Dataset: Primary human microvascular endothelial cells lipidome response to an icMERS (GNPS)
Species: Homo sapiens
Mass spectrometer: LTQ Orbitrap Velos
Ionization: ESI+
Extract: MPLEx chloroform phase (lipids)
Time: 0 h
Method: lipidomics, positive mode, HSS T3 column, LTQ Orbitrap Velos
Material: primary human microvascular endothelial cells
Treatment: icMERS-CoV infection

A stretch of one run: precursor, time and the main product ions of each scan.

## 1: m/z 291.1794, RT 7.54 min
109.0808(67)
121.0895(28)
123.1288(79)
125.1390(36)
135.1283(31)
149.0674(176)
151.1426(90)
163.1706(83)
165.1421(37)
167.1093(27)
169.1237(272)
175.1911(35)
177.1081(49)
179.0228(170)
189.2362(61)
191.1487(41)
195.1317(36)
203.2242(48)
205.1978(27)
207.1935(41)
209.1277(135)
215.0819(36)
217.2484(52)
219.1432(52)
221.1310(421)
231.1432(160)
233.1464(131)
235.0347(671)
245.1080(157)
247.2103(40)
249.2420(87)
255.2743(85)
263.2453(82)
273.1639(1000)
274.1288(104)
291.1790(372)

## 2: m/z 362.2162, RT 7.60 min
95.1229(42)
97.0946(202)
99.1204(220)
101.0513(102)
111.0795(100)
113.1304(202)
123.1516(122)
141.1112(54)
149.1728(45)
157.1008(86)
185.1969(52)
193.2083(40)
232.2574(72)
236.2489(41)
247.2622(92)
248.1817(99)
263.1094(46)
278.2528(57)
279.1653(78)
289.2750(52)
292.3347(220)
293.2798(54)
295.3238(58)
299.3439(67)
302.3097(86)
305.2725(49)
306.2576(187)
316.2352(131)
317.2350(68)
318.1882(43)
320.2401(65)
327.2490(55)
334.2021(53)
343.4158(65)
344.2906(591)
345.2375(1000)

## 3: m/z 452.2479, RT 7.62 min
99.1346(623)
109.1000(89)
111.0528(230)
113.0649(735)
115.0954(151)
123.0964(228)
137.1409(74)
139.0704(100)
141.0674(135)
155.1443(89)
157.0958(148)
247.0898(100)
321.3972(89)
322.3002(127)
338.2567(99)
362.6811(72)
376.2126(98)
377.8493(94)
381.3188(221)
382.2922(271)
389.3647(172)
392.4264(167)
393.3244(123)
394.3771(192)
401.2581(73)
406.4806(137)
407.3776(317)
408.4265(102)
416.4496(138)
417.2914(225)
418.3734(367)
420.3875(154)
433.7794(265)
434.4197(926)
435.3216(1000)
443.4470(156)

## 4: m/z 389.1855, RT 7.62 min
105.0694(1000)
106.0728(564)
107.0761(134)
120.0516(20)
333.1329(27)
342.2774(42)

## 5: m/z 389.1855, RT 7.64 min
97.0942(51)
105.0214(1000)
106.0648(602)
107.0590(170)
109.1028(24)
119.0229(59)
120.0892(49)
126.9881(136)
128.0079(85)
129.0603(67)
137.0684(27)
138.1026(35)
145.0099(32)
146.0249(25)
147.0314(24)
234.1527(44)
235.1391(33)
247.0997(37)
262.9554(46)
264.1448(88)
265.1628(119)
266.1574(59)
267.1902(103)
281.2216(61)
282.1866(228)
283.0944(467)
315.2586(25)
326.1329(23)
330.3343(25)
332.2412(25)
333.1087(81)
342.3168(24)
343.3578(28)
353.3848(23)
371.2632(276)
372.2218(61)

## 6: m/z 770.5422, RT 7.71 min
205.0944(113)
295.1589(288)
302.3416(164)
309.3040(134)
376.2575(151)
379.3164(166)
385.4265(132)
393.2280(195)
394.3784(595)
395.3735(664)
436.2479(143)
482.4926(111)
526.3856(114)
569.5024(208)
602.5605(120)
629.6365(108)
632.5751(148)
635.4120(158)
640.4437(128)
665.5722(193)
666.3622(209)
685.4978(124)
687.9678(156)
710.6278(219)
712.6498(113)
724.2734(204)
730.4303(137)
734.7244(127)
735.5509(491)
738.4710(130)
740.3805(937)
741.2064(667)
752.6451(429)
753.5337(1000)
754.5104(393)
762.0903(453)

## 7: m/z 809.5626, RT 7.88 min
208.0572(108)
376.3958(238)
398.3938(186)
416.2454(116)
433.3867(128)
434.2062(971)
493.3939(101)
514.3236(173)
527.5881(107)
595.1724(151)
603.7140(294)
605.2158(138)
617.2164(110)
624.5493(117)
625.8760(164)
647.0386(132)
705.2374(179)
712.6461(143)
717.4957(150)
722.6381(108)
723.5670(107)
734.6446(112)
749.5540(421)
751.5918(187)
770.1101(184)
773.5193(317)
774.4786(135)
775.4768(166)
779.8819(663)
781.4584(120)
791.6160(477)
792.5074(692)
793.5713(1000)
800.5725(416)
801.2381(344)
809.5742(616)

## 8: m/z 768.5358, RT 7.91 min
251.2762(67)
327.2173(86)
374.3704(82)
376.3353(232)
377.3518(264)
392.4850(213)
393.3810(1000)
394.3809(832)
401.2943(52)
417.4091(68)
504.3333(80)
566.3592(118)
575.3416(65)
588.5995(69)
631.7387(52)
639.3513(60)
649.6853(87)
667.5037(79)
668.7703(54)
683.7301(90)
685.2903(62)
693.8268(167)
707.1571(62)
709.5010(70)
711.0145(119)
723.4239(140)
729.5034(55)
735.1168(234)
738.7275(96)
739.8066(582)
750.7902(140)
751.6066(265)
752.6981(506)
753.5644(91)
757.6976(147)
762.1434(140)

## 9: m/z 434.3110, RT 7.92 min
113.1444(36)
137.1259(24)
139.1369(47)
143.0909(25)
169.1382(21)
177.1171(33)
210.1180(28)
278.2510(30)
279.3339(21)
313.2675(23)
316.3739(22)
323.0122(21)
332.3011(44)
337.6655(27)
350.4085(22)
353.4157(39)
371.3009(81)
374.2907(37)
376.2839(1000)
386.2783(27)
387.4735(33)
388.2966(39)
389.3001(152)
390.0240(27)
392.3440(53)
398.3473(31)
399.2261(26)
402.4380(27)
404.4481(20)
415.6559(49)
416.3984(322)
417.3022(186)

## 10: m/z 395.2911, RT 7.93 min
123.1164(41)
149.0596(46)
239.1626(25)
279.1562(47)
294.1687(21)
309.2017(24)
310.2016(67)
311.2039(107)
377.2547(84)
378.2646(1000)

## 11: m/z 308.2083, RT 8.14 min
109.1464(52)
115.0324(64)
121.0923(30)
123.1330(57)
137.0820(32)
149.1337(45)
151.1383(48)
161.1331(36)
163.1848(36)
165.2002(26)
167.1748(32)
173.0719(38)
177.2302(28)
179.1509(29)
181.1187(42)
193.2041(65)
195.2160(146)
197.1746(27)
199.2073(24)
207.1532(66)
208.1385(67)
209.1826(31)
221.0707(641)
225.1730(58)
231.1378(30)
235.0390(56)
249.2290(55)
251.1816(167)
253.1296(1000)
255.2041(38)
263.2591(129)
273.2206(123)
277.1394(470)
281.2474(51)
291.2238(922)
292.1945(41)

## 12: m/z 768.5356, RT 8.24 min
209.0907(22)
227.1959(33)
376.2850(419)
377.3795(45)
392.2985(61)
393.3879(1000)
468.1966(28)
523.6163(42)
649.6859(33)
658.5312(27)
749.7747(38)
751.5391(634)

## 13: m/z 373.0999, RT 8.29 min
123.1243(54)
149.1341(46)
151.0352(44)
187.2204(53)
203.2331(43)
233.2306(57)
237.2130(66)
243.2906(59)
251.2385(63)
255.2112(49)
257.1259(48)
260.2759(53)
269.3181(50)
271.3097(51)
277.3262(46)
285.2244(77)
289.3304(74)
299.0795(225)
300.2121(53)
303.2440(115)
309.1996(70)
310.3377(115)
313.0869(191)
315.2439(101)
316.3209(133)
317.2720(379)
327.0709(117)
328.2277(106)
331.3470(64)
337.3145(191)
338.2867(79)
341.2452(87)
344.8224(42)
355.1808(1000)
356.1996(360)
357.1263(48)

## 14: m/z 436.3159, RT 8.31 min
99.0431(26)
121.0799(27)
155.1383(37)
165.8738(25)
181.1936(26)
209.1856(62)
227.2121(35)
248.2935(105)
249.0835(36)
270.3124(26)
296.3014(45)
303.0901(38)
306.2709(32)
318.1762(29)
319.3761(34)
335.1843(50)
338.3565(27)
349.2805(48)
355.0407(25)
377.3817(1000)
378.2361(197)
379.2694(26)
380.3001(39)
385.2454(33)
387.2983(44)
390.3835(72)
391.3238(155)
400.2762(79)
401.2903(75)
404.3636(69)
408.4615(26)
418.3403(435)
419.2487(270)
420.3432(33)
427.7013(30)
436.3148(365)

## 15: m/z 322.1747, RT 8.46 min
124.1627(42)
150.1942(42)
151.1968(47)
156.2009(40)
204.2343(44)
220.1296(146)
233.2292(46)
236.2815(85)
237.1990(54)
238.1387(128)
248.2415(86)
251.2191(116)
252.2198(104)
262.2215(69)
263.2596(69)
266.2150(269)
276.2427(56)
277.2460(111)
278.2948(48)
280.3112(39)
286.2643(94)
287.2618(56)
290.3151(62)
303.3323(317)
304.2575(1000)
305.2155(741)

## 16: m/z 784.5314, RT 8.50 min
199.2148(217)
341.3649(77)
392.3399(392)
393.3492(623)
398.3071(73)
408.3964(148)
409.3417(275)
438.5287(74)
450.6554(94)
479.3175(103)
483.4460(110)
561.5780(80)
577.7314(71)
599.6907(166)
612.6364(112)
647.4783(98)
654.7421(114)
666.1977(72)
668.4180(109)
678.5511(75)
684.5262(106)
707.5695(72)
710.2938(84)
721.5516(95)
724.1688(71)
733.2160(74)
749.5402(303)
752.4507(81)
754.1951(401)
755.1718(1000)
759.1994(124)
762.1205(75)
766.2679(237)
767.8417(873)
775.7515(124)
776.7590(76)

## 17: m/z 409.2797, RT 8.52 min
123.1287(36)
137.1619(39)
140.1448(34)
183.2358(38)
205.1191(34)
211.2683(33)
223.1488(36)
237.2352(55)
255.2949(38)
277.3178(38)
279.2188(49)
283.3166(32)
287.2828(60)
293.1113(33)
295.3143(38)
297.3102(48)
307.2613(80)
309.1965(89)
321.3122(68)
323.1398(38)
326.1893(58)
327.2005(139)
335.1670(70)
336.1712(114)
339.3227(49)
349.3573(118)
351.2749(114)
363.3026(84)
364.2946(96)
373.2830(104)
374.3334(79)
377.1461(73)
390.3209(70)
391.2859(1000)
392.2974(604)
394.3640(145)

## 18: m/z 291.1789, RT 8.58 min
109.0916(66)
123.1375(66)
125.0819(31)
135.1792(45)
141.1269(35)
149.0182(264)
151.1552(149)
163.1083(76)
165.1558(41)
167.0698(30)
169.1225(386)
175.1136(37)
177.1859(42)
179.0454(199)
189.0435(85)
191.1453(36)
193.1373(30)
203.1364(43)
205.1485(30)
207.1007(59)
209.1917(30)
215.1677(32)
217.1137(71)
219.2044(29)
221.1445(395)
227.0285(29)
231.1462(111)
233.1888(93)
235.0258(868)
245.1346(161)
247.2437(41)
249.1773(90)
255.1225(97)
263.1645(109)
273.1893(1000)
274.2082(65)

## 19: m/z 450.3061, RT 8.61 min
376.3223(55)
377.3729(96)
387.2926(31)
392.3243(1000)
394.3661(22)
404.2862(30)
405.3368(76)
415.3503(23)
431.4678(27)
432.3627(168)
433.2868(331)
441.3609(31)

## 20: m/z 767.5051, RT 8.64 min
308.2766(26)
374.2180(95)
376.2476(121)
391.3502(80)
392.2356(1000)
582.5333(35)
637.3950(21)
648.4717(53)
649.1658(20)
665.4883(22)
709.4144(29)
714.3829(20)
732.4338(21)
737.1526(240)
738.0704(25)
749.5377(177)
750.4412(347)
758.6855(141)

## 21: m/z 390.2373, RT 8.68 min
223.1207(41)
306.2121(1000)
307.1635(163)
362.2809(54)
372.3107(51)

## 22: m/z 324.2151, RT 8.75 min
123.1132(36)
135.0261(22)
137.1537(24)
184.2036(28)
203.1032(66)
205.0944(22)
209.1809(22)
210.1290(27)
222.2595(54)
223.1894(25)
224.2230(21)
240.1336(26)
252.1768(25)
255.1516(21)
265.2039(39)
266.2348(93)
267.2871(38)
268.2042(78)
269.1172(39)
279.1525(1000)
281.9703(31)
288.2235(58)
289.1986(39)
292.2630(94)
306.1529(607)
307.2235(383)
309.2343(20)

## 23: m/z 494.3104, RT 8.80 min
102.1273(1000)
103.1306(249)
135.0805(41)
209.1161(54)
381.2552(29)

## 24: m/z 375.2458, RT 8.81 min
293.1862(45)
302.1864(29)
358.2487(26)
375.2470(1000)

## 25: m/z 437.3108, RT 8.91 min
207.1124(40)
208.1163(36)
224.1393(21)
308.1960(442)
309.1994(1000)
374.2424(57)
375.2462(548)
392.2526(39)
393.2566(370)

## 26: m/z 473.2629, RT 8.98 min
283.0762(81)
311.3149(21)
315.2128(33)
359.1739(24)
360.2596(75)
361.2239(72)
371.2233(38)
387.1632(37)
408.8425(103)
413.2968(24)
415.3192(34)
417.2544(169)
427.2710(88)
428.2909(93)
437.3030(29)
442.6902(28)
443.3906(22)
455.3132(114)
456.2130(98)
464.8420(1000)

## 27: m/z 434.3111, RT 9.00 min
113.1436(55)
115.1355(33)
123.1503(83)
141.1521(40)
181.1263(42)
202.1685(37)
210.1823(53)
225.2438(62)
227.2406(54)
271.2469(31)
279.2915(38)
311.9603(51)
323.1541(48)
329.2058(36)
332.1682(42)
333.3322(63)
334.7940(246)
346.3411(37)
350.3850(221)
360.2762(47)
371.3564(127)
374.3356(58)
375.7675(54)
376.3966(194)
378.3451(35)
383.2786(51)
384.8760(85)
388.1861(46)
389.3026(292)
392.2887(74)
398.4022(60)
399.3285(79)
402.3835(51)
416.3077(1000)
417.3254(444)
426.0283(109)

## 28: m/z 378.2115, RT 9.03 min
97.1064(25)
99.1164(32)
101.0150(38)
110.9875(42)
115.1004(46)
121.1587(24)
123.1170(73)
141.1027(22)
155.1809(25)
157.0954(29)
167.2130(21)
181.1452(25)
192.1937(37)
200.2443(26)
249.3105(22)
251.2486(27)
266.2282(348)
276.2260(32)
292.2439(22)
293.2981(39)
294.2289(173)
295.2496(46)
306.1717(21)
308.2817(282)
311.1996(37)
312.9332(26)
315.3652(59)
322.1602(51)
331.3370(33)
333.2903(236)
336.3214(35)
343.2631(30)
346.1413(27)
359.3304(73)
360.2563(1000)
361.2638(134)

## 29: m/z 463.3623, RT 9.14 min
91.0538(74)
109.1009(27)
123.0796(35)
135.0793(25)
149.0595(46)
149.0970(28)
162.1141(21)
221.1505(29)
322.2627(25)
343.7626(21)
350.2440(33)
372.0023(26)
372.1030(39)
376.2586(460)
390.2732(39)
403.1706(25)
418.3070(72)
422.4408(24)
428.1667(34)
446.1778(1000)
452.7551(21)

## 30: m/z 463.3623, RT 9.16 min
195.1025(24)
263.1567(25)
275.1091(23)
277.2383(20)
291.3360(21)
309.3844(21)
333.2651(36)
341.2257(25)
351.3122(45)
355.1479(30)
361.3431(38)
375.2697(20)
376.3126(638)
387.4305(49)
390.2912(60)
391.3029(25)
393.3125(35)
399.4283(25)
403.4273(44)
405.2117(148)
407.2756(113)
417.5110(36)
418.4201(87)
427.3792(40)
431.3141(25)
433.2272(49)
435.3633(21)
445.4000(535)
446.2115(1000)
454.9272(24)

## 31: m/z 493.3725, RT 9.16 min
102.1273(1000)

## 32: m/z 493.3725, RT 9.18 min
102.1080(1000)
123.1554(34)
209.2313(43)
239.2577(29)
253.3111(68)
261.2155(32)
279.2931(44)
291.1429(27)
325.2493(30)
342.2284(89)
363.3145(56)
374.3462(42)
375.2616(53)
381.3383(46)
392.2505(815)
393.0679(118)
399.2479(76)
400.2719(27)
407.2205(27)
417.3730(26)
419.1686(45)
433.3732(147)
435.3510(183)
437.1081(35)
447.4655(118)
448.2955(329)
449.3342(35)
457.4033(96)
458.3831(30)
461.3673(49)
474.4822(35)
475.3678(507)
476.4255(363)
478.9054(31)
484.2976(137)
485.0796(120)

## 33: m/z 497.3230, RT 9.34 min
149.1921(30)
195.1588(36)
210.1974(39)
253.2354(34)
255.3151(49)
265.1656(37)
267.0785(37)
269.2265(50)
279.0814(29)
291.1474(42)
311.2059(43)
365.2925(58)
367.2436(46)
369.4098(31)
377.3831(34)
379.2837(75)
381.3245(39)
384.4568(38)
393.1940(30)
395.3025(72)
399.4073(32)
410.2537(1000)
423.2982(92)
437.4141(238)
439.4135(159)
441.2778(95)
451.3585(43)
452.3981(190)
455.4243(41)
462.4023(32)
466.5289(33)
467.3802(83)
479.3368(638)
480.4331(115)
488.6568(156)
489.4708(67)

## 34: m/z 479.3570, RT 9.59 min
134.1133(36)
161.0352(117)
163.0515(265)
179.0461(284)
189.0305(40)
193.0622(381)
308.1959(689)
336.6769(35)
359.2047(41)
367.0670(82)
367.2671(69)
374.2432(488)
392.2534(1000)
404.1082(38)
423.1323(938)
447.1662(48)

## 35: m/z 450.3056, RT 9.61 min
308.1964(560)
374.2429(345)
377.2609(224)
392.2531(1000)

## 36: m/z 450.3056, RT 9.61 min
376.3358(27)
390.3735(24)
392.2158(1000)
393.2268(21)
404.2672(39)
405.2386(197)
431.4026(27)
432.3846(144)
433.3397(78)

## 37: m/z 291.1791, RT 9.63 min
123.0988(50)
135.0771(22)
149.0905(110)
163.1835(41)
165.2090(21)
169.1422(265)
177.0839(50)
179.0831(150)
189.1522(28)
193.1960(34)
203.1905(29)
205.2160(24)
207.1364(69)
221.1485(280)
231.1548(20)
233.2684(73)
235.0695(592)
245.2053(72)
247.2390(28)
249.1159(50)
255.2511(47)
263.1986(44)
273.1789(1000)
274.2050(25)

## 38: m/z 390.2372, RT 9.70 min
223.0883(41)
306.1829(1000)
307.1340(168)
362.3403(59)
372.2536(44)

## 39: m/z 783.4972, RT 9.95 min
227.2067(25)
308.3333(30)
374.3040(173)
390.2819(22)
391.2808(89)
392.2380(1000)
397.3953(21)
501.3293(25)
521.4077(23)
578.3276(22)
601.4235(26)
605.6640(45)
653.4488(21)
671.4656(24)
684.7042(23)
707.3706(21)
725.5291(58)
737.3909(38)
738.4470(27)
739.5397(32)
747.3365(44)
748.3184(64)
751.4482(33)
753.3259(128)
754.1094(39)
764.8156(32)
765.6926(124)
766.4954(140)
774.5887(88)
775.3818(22)

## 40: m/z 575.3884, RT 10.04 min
515.3627(242)
557.8019(101)
558.4207(1000)
559.4156(173)
